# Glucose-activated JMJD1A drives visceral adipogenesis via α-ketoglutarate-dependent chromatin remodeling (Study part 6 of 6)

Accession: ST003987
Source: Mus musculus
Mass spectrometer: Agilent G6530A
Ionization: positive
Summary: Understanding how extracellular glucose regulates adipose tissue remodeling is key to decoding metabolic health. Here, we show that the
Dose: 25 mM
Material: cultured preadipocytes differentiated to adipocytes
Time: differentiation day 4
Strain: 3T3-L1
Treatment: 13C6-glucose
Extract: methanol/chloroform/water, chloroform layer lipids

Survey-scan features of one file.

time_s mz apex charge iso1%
555 688.495 1.8e5 1 26
555 694.511 1.9e3 1 48
555 1375.970 1.8e3 1 98
555 368.350 1.8e3 1 35
556 718.543 9.4e5 1 39
556 722.557 3.6e4 1 51
556 727.569 6.0e3 1 59
556 1436.065 5.4e3 1 93
556 1406.023 3.6e3 1 88
558 629.551 6.9e3 1 40
558 605.549 4.9e3 1 40
559 756.555 6.6e4 1 35
560 427.377 3.6e4 1 20
560 444.403 2.4e3 1 27
560 1421.097 2.1e3 1 84
560 531.407 3.6e3 1 30
560 185.115 1.9e3 1 15
561 167.034 3.2e3 1 10
561 279.159 2.1e3 1 26
562 703.580 1.6e6 1 42
562 1406.134 6.3e3 1 86
564 1447.115 2.8e3 1 76
564 762.506 9.7e3 1 39
564 1409.105 3.0e3 1 84
565 840.575 1.5e3 1 45
566 744.559 3.0e5 1 34
566 750.573 3.8e3 1 74
566 1450.086 2.4e3 1 77
566 807.571 2.3e3 - -
566 753.581 1.7e3 1 55
566 1412.071 1.6e3 1 72
566 706.541 4.8e5 1 32
566 710.554 7.6e3 1 50
566 676.491 3.0e3 1 38
567 127.148 5.6e3 - -
568 780.557 6.9e4 1 35
568 790.559 2.8e4 1 35
568 469.398 1.3e3 - -
569 425.362 1.7e5 1 18
569 281.212 1.6e4 1 19
